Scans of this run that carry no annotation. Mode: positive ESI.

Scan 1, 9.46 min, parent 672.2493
**HIGH, >20%** 97.0283,167.0337,207.0649,275.0911
**MID, 5-20%** 149.0230,155.0700,175.0385,208.0687,229.0860,247.0965,257.0818,303.0869,321.0970
**LOW, <5%** 93.0332,147.0437,181.0498,215.0698,219.1011

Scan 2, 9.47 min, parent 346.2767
**HIGH, >20%** 75.0261,137.0597,286.2196,304.2303
**MID, 5-20%** 93.0370,117.0732,131.0493,133.0648,151.0390,163.0751,287.2213
**LOW, <5%** 138.0630,147.0445,149.0602,154.0624,164.0783,285.0761,299.0910

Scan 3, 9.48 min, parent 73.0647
**HIGH, >20%** 73.0646
**MID, 5-20%** 63.1252

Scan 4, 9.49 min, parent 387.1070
**HIGH, >20%** 137.0599,237.0551,269.0804
**MID, 5-20%** 241.0855,257.0795,357.0969
**LOW, <5%** 145.0654,151.0386,163.0757,167.0697,173.0608,203.0709,207.0659,209.0603,213.0903,233.0812,267.0613,269.1085

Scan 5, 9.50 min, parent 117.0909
**HIGH, >20%** 59.0493,75.0260,88.0754,89.0598,115.0544,117.0909
**MID, 5-20%** 58.0653,70.0650,72.0441,72.0807,73.0646,76.0255,93.0368
**LOW, <5%** 77.0385,84.9206,87.1027,91.0542,100.1122

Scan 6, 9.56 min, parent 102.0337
**HIGH, >20%** 56.9650,58.0654,60.0443,61.0073,61.0397,70.0125,74.0598,74.0963
**MID, 5-20%** 55.0544,59.0492,72.0806,72.9563,83.0486
**LOW, <5%** 69.0938

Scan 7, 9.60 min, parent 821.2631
**HIGH, >20%** 299.0545,323.0540,365.0647,373.1060,403.1174,427.1172
**MID, 5-20%** 131.0491,257.0807,269.0439,311.0899,335.0553,374.1103,377.1227,383.0757,404.1209,428.1216,469.1270,487.1388

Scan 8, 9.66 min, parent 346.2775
**HIGH, >20%** 75.0260,147.0437,269.0808,286.2190,304.2294
**MID, 5-20%** 93.0364,117.0731,137.0594,151.0392,183.0652
**LOW, <5%** 76.0255,89.0417,163.0758,165.0543,175.0385,205.0862,230.2120,287.2233

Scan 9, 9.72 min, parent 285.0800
**HIGH, >20%** 131.0489,191.0699,225.0906,253.0855
**MID, 5-20%** 145.0645,192.0739,194.0724,197.0961,210.0672,221.0590,222.0673,226.0938,235.0747,238.0614,254.0892,270.0522,270.0883
**LOW, <5%** 153.0541

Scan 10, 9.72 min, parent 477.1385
**HIGH, >20%** 245.0076,287.0186,295.0595,325.0699,349.0698
**MID, 5-20%** 209.0083,221.0073,239.0178,253.0350,263.0183,296.0633,305.0300,313.0711,361.0706,379.0789,391.0821,409.0956
**LOW, <5%** 257.0074

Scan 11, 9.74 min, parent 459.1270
**HIGH, >20%** 245.0074,263.0188,295.0593,349.0690
**MID, 5-20%** 102.8669,113.8828,157.0838,204.0447,221.2289,243.8753,287.0185,296.0645,305.0271
**LOW, <5%** 108.9015

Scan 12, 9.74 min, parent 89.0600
**HIGH, >20%** 70.0651,72.0444
**MID, 5-20%** 69.1023,72.0807,89.0596

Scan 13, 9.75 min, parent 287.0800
**HIGH, >20%** 131.0491,132.0525,191.0699,192.0735,226.0941,254.0889,255.0930,287.0819
**MID, 5-20%** 193.0772,195.0762,211.0703,222.0632,225.0906,227.0973,239.0654,253.0849,271.0555,271.0919

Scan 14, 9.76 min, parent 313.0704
**HIGH, >20%** 91.0541,149.0232,313.0699
**MID, 5-20%** 161.0595,183.0288,189.0545,249.0174,253.0489,281.0440,285.0758,295.0605
**LOW, <5%** 115.0389,237.0545,253.0864,267.0665,269.0807,273.0753,295.0936

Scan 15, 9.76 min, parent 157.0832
**HIGH, >20%** 115.9638,129.0697,157.0835
**MID, 5-20%** 56.9650,59.0492,69.0699,74.9373,81.0699,88.0753,93.0698,95.0851,97.0647,97.1012,97.9534,116.0708,121.1010,139.0390,143.0637

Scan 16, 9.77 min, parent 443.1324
**HIGH, >20%** 189.0176,219.0285,243.0289,293.0803
**MID, 5-20%** 131.0490,215.0337,255.0287,267.0297,285.0386,294.0823,323.0906,347.0907
**LOW, <5%** 59.0492,207.0292,220.0309,273.0374,359.0890,371.0924

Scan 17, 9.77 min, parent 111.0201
**HIGH, >20%** 55.0542,61.0072,69.0696,70.0122,72.9370,78.8790,78.9985,87.0037,88.0041,90.9478,93.0697,106.0281

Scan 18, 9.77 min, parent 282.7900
**HIGH, >20%** 223.0746,253.0854,255.0650
**MID, 5-20%** 131.0491,176.0830,187.1114,201.1275,221.0599,229.1219,247.1324,251.0708,252.0650,254.2471,268.0720
**LOW, <5%** 177.0879,190.0612,193.0647,240.2320

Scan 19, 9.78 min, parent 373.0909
**HIGH, >20%** 223.0388,224.0421,255.0649,256.0679,281.0434
**MID, 5-20%** 89.0594,103.0541,115.0386,161.0591,189.0548,227.0705,249.0187,282.0479,299.0541,313.0700,314.0738,355.0773
**LOW, <5%** 157.0499

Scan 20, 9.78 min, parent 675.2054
**HIGH, >20%** 215.0700
**MID, 5-20%** 107.0490,119.0492,123.0438,131.0492,147.0441,207.0657,239.0710,267.0288,297.0411,321.0385,323.0547,355.0763,363.0495,365.0664,373.0912,389.1010
**LOW, <5%** 299.0546

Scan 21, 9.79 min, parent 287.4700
**HIGH, >20%** 131.0490,132.0523,133.0647,191.0702,192.0732,193.0754,226.0941,227.0700,227.0970,241.0860,254.0887,255.0648,255.0919
**MID, 5-20%** 133.0548,153.0545,213.0545,225.0908,269.0807

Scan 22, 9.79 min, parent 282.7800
**HIGH, >20%** 253.0858,255.0647
**MID, 5-20%** 131.0491,176.0830,190.0618,193.0647,201.1274,223.0753,229.1224,247.1313,251.0707,254.0808
**LOW, <5%** 212.0466,240.0408,254.2459,255.1023,265.0843,266.0817

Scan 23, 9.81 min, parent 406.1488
**HIGH, >20%** 223.0751,255.1015
**MID, 5-20%** 115.0542,167.0855,195.0801,224.0786
**LOW, <5%** 53.8975,75.1078,80.0274,91.0543,133.0652,139.0390,246.0620,255.1290,256.1057,341.0341

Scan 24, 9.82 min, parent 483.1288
**HIGH, >20%** 105.0334,149.0594,167.0339,227.0697,253.0856,255.0649,263.0703,297.0758,343.0798
**MID, 5-20%** 154.0617,167.0703,225.0905,235.0756,237.0904,333.1111,419.1126,423.1049,437.0279

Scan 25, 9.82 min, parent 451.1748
**HIGH, >20%** 123.0439,149.0595,161.0595,167.0700,205.0857
**MID, 5-20%** 121.0646,135.0439,137.0595,147.0439,163.0751,173.0596,187.0751,191.0699,193.0857,269.0804,309.1116
**LOW, <5%** 150.0629,301.1064

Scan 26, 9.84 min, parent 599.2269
**HIGH, >20%** 123.0439,149.0595,161.0595,167.0701,205.0857
**MID, 5-20%** 121.0646,137.0596,147.0439,163.0752,173.0596,175.0751,187.0751,193.0858,199.0751,309.1116,313.1064
**LOW, <5%** 168.0734,281.0804

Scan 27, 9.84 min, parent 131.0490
**HIGH, >20%** 103.0541,113.9637,131.0491
**MID, 5-20%** 73.0648,75.0261,77.9986,84.0806,87.0038,89.0596,91.0541,115.9639
**LOW, <5%** 78.9986,88.0752,88.1119,95.0488,103.0946,104.0576,127.9788

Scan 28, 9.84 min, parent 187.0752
**HIGH, >20%** 169.1585,187.0752
**MID, 5-20%** 57.0699,69.0448,71.0489,81.0696,95.0853,109.1008,131.0853,141.0699,159.0804
**LOW, <5%** 75.0258,121.0285,123.1167,144.0572,145.0592,169.0647,173.0829

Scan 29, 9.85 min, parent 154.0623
**HIGH, >20%** 139.0389,154.0623
**MID, 5-20%** 113.9636,123.0440
**LOW, <5%** 65.0384,74.0119,81.8723,95.0488,95.0856,111.0437,114.0912,126.9756,140.0426

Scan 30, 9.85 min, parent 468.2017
**HIGH, >20%** 149.0595,161.0594,167.0700,187.0751
**MID, 5-20%** 121.0646,133.0646,193.0858
**LOW, <5%** 123.0438,137.0594,147.0435,148.1816,150.0630,162.0634,163.0749,173.0595,188.0784,205.0856

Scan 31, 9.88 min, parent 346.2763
**HIGH, >20%** 75.0260,286.2193,304.2298
**MID, 5-20%** 93.0365,117.0730,133.0650,287.2223
**LOW, <5%** 89.0417,131.0493,161.0594,167.0701,175.0392,230.2120,242.2300,301.0719,304.2620,305.2334,329.1029

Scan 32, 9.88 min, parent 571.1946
**HIGH, >20%** 167.0701,269.0802
**MID, 5-20%** 135.0440,137.0593,153.0545,161.0594,237.0542,271.0608,283.0959,289.1066
**LOW, <5%** 149.0596,173.0599,241.0867,257.0811,259.0606,268.0967,270.0847,285.0760

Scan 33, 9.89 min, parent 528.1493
**HIGH, >20%** 255.0647
**MID, 5-20%** 256.0689,349.1062,359.0923,360.0980,371.0751,393.1337,403.1174
**LOW, <5%** 105.0334,153.0543,167.0336,177.0548,238.0625,281.0809,297.0748,377.1043,465.1199,483.1290

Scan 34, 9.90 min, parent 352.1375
**HIGH, >20%** 197.0594,225.0542,227.0699,241.0848,253.0491,257.0801
**MID, 5-20%** 131.0489,133.0647,149.0591,201.0543,215.0699,226.0588,228.0735,229.0488,243.0645,271.0600,285.0747,303.0867

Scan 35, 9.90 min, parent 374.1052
**HIGH, >20%** 154.0622,202.0318,220.0423
**MID, 5-20%** 167.0698,174.0370,221.0457,356.0935,374.1059
**LOW, <5%** 75.0259,153.0542,158.0600,190.0321,203.0370,324.0670,338.0789

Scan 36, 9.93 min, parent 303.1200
**HIGH, >20%** 121.0647,135.0439,149.0596,153.0546,154.0623,163.0387,167.0701,169.0493,193.0857,285.0749
**MID, 5-20%** 137.0231,155.0654,161.0596,225.0540,256.0679,257.0804,270.0482,275.0911

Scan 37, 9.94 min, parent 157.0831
**HIGH, >20%** 157.0837
**MID, 5-20%** 54.9717,59.0492,69.0697,75.0259,88.0756,93.0696,95.0853,97.0647,102.0912,115.9635,116.0705,129.0704,139.0761,139.1115

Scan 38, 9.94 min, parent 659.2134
**HIGH, >20%** 149.0594,215.0698,267.0276,321.0392,371.0901,373.1062
**MID, 5-20%** 131.0490,161.0597,241.0857,297.0382,299.0562,323.0545,342.0169,363.0488,365.0633,403.1183,425.1027,427.1165

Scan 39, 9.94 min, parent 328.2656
**HIGH, >20%** 75.0260,98.9841,175.0392,269.0800,311.0894
**MID, 5-20%** 93.0366,107.0491,117.0728,121.0649,133.0648,177.0549,209.0597,282.0521,283.0967,286.2193,287.0912,297.0753
**LOW, <5%** 121.0285

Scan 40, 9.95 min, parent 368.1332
**HIGH, >20%** 131.0856,171.0438,185.0596,195.0439,203.0696,213.0538,253.0856
**MID, 5-20%** 101.0592,121.0284,133.0645,159.0802,167.0703,223.0391,225.0544,241.0505,255.0658,273.1653,323.0880

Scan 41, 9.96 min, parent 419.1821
**HIGH, >20%** 117.0697,149.0598,161.0591,167.0703,269.0812
**MID, 5-20%** 75.0259,91.0540,123.0440,123.1466,147.0442,191.0708,195.0293,205.0851,219.0289,253.0858,283.0962,285.1103,287.0927

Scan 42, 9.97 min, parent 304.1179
**HIGH, >20%** 91.0540,117.0695,121.0645,131.0491,133.0645,135.0437,149.0594,153.0544,163.0385,167.0699,169.0495,171.0651,181.0493,197.0593,213.0905,237.0909,241.0852,285.0749

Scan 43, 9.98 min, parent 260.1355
**HIGH, >20%** 99.0439,117.0697
**MID, 5-20%** 91.0541,105.0333,111.0438,115.0540,118.0730,129.0697,131.0853,142.0624,143.0852,167.0853,181.1008,209.0956
**LOW, <5%** 127.0387,149.0594,227.0335,244.0361

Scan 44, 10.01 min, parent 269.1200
**HIGH, >20%** 209.0597,209.0955,237.0542,237.0908,241.0854,251.0697,269.1163
**MID, 5-20%** 68.9971,115.0540,154.0623,165.0691,169.0643,181.0645,194.0723,198.0670,238.0579,238.0941
**LOW, <5%** 223.0752

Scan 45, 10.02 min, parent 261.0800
**HIGH, >20%** 118.0731,121.0282,167.0336
**MID, 5-20%** 91.0540,117.0697,122.0316,123.0439,182.1042,228.1097
**LOW, <5%** 92.0574,99.0440,111.0440,124.0472,132.0889,143.0852,144.0886,210.0994,211.1127

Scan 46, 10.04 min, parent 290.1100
**HIGH, >20%** 107.0490,195.0649,271.0959,272.0994
**MID, 5-20%** 131.0490,149.0596,153.0544,177.0544,183.0650,196.0683,253.0854
**LOW, <5%** 108.0523,121.0646,137.0229,139.0388,181.0496,225.0905,254.0883

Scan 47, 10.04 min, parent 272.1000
**HIGH, >20%** 91.0541,105.0334,107.0491,131.0489,183.0804,193.0495,209.0593,211.0751,213.0909,225.0913,239.0695,241.0860,243.1003,253.0855,254.0888,272.0998
**MID, 5-20%** 165.0541,256.0726

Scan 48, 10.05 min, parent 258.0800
**HIGH, >20%** 91.0541,117.0697,123.0438,137.0231,143.0853,147.0438,227.1063,258.0837
**MID, 5-20%** 99.0439,121.0282,131.0854,138.0266,148.0472,181.1007,199.0749,209.0958,211.0751,239.0699

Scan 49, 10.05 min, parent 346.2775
**HIGH, >20%** 75.0260,286.2194,304.2300
**MID, 5-20%** 93.0367,117.0730,133.0647,242.2300,287.2220
**LOW, <5%** 76.0254,89.0415,131.0495,147.0806,165.0542,167.0701,230.2117,260.2408,305.2323,318.2448

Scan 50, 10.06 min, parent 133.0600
**HIGH, >20%** 105.0698,115.0542
**MID, 5-20%** 55.0181,91.0541,117.9595
**LOW, <5%** 52.9701,77.0388,79.0539,79.9965,86.0962,89.0019,103.0540,106.0731

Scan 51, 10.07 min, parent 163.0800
**HIGH, >20%** 89.0597,105.0334
**MID, 5-20%** 55.0545,57.0699,121.1014,131.0490,145.0645
**LOW, <5%** 60.9702,73.0649,79.0542,81.0698,106.0367,107.0491,107.0698,107.0854,117.0702

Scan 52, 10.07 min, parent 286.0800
**HIGH, >20%** 153.0543,286.0786
**MID, 5-20%** 131.0489,191.0699,197.0593,225.0545,225.0902,229.0856,253.0490,253.0853,255.0649,270.0518
**LOW, <5%** 147.0438,177.0542,209.0593,241.0854,254.0890,257.0803

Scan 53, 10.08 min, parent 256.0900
**HIGH, >20%** 137.0233,147.0440,211.0753,239.0704,256.0937
**MID, 5-20%** 121.0283,131.0492,183.0808,195.0801,209.0588,223.0754,227.0699,240.0684,242.0569
**LOW, <5%** 91.0537,163.0748,184.0515,229.0849

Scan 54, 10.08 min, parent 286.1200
**HIGH, >20%** 153.0543
**MID, 5-20%** 131.0489,191.0700,197.0592,225.0544,225.0904,229.0854,253.0492,253.0854,255.0646,270.0518
**LOW, <5%** 147.0437,167.0338,177.0540,209.0596,241.0855,254.0892,269.0798

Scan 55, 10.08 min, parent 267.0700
**HIGH, >20%** 59.0493,98.9839,211.0752,238.0858,239.0698
**MID, 5-20%** 165.0695,204.1412,224.0461,235.0399,239.0909,252.0410,253.0498

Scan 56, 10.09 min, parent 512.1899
**HIGH, >20%** 207.0650,223.0750,253.0699,255.1013
**MID, 5-20%** 153.0546,163.0752,173.0602,217.0495,229.0859,255.0658
**LOW, <5%** 115.0538,145.0652,160.0044,221.0959,235.0594,243.1020,254.0729,256.1024

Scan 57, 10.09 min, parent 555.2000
**HIGH, >20%** 153.0545,253.0857,255.0648,269.0807,289.1068
**MID, 5-20%** 135.0441,161.0598,167.0702,173.0596,179.0697,229.0855,241.0851,254.0897,257.0801,261.0902,267.1013,273.1125,327.1223

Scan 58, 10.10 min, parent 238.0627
**HIGH, >20%** 59.0492,105.0333,163.0752,193.0651,209.0957,210.0670,211.0751,221.0592,238.0611
**MID, 5-20%** 95.0854,161.1332,165.0697,183.0648,183.0805,209.0604,210.0989,219.1743,220.0524

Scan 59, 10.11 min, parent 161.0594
**HIGH, >20%** 133.0646,161.0595
**MID, 5-20%** 118.0316,131.0490,134.0677
**LOW, <5%** 75.0258,92.0520,103.0539,105.0696,115.0541,117.0696,118.0411

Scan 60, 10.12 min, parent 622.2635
**HIGH, >20%** 131.0490,149.0596,161.0595
**MID, 5-20%** 103.0541,193.0858,303.1220
**LOW, <5%** 121.0647,123.0438,133.0647,150.0630,153.0545,162.0621,163.0751,167.0701,178.0623,181.0854,194.0933,271.0963

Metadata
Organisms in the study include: Bacteria, Fungi
Acquired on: Q Exactive Plus
Material: wood shavings extract
Method: reverse phase LC-MS/MS, Q Exactive Plus
Extract: 50% methanol soak
Data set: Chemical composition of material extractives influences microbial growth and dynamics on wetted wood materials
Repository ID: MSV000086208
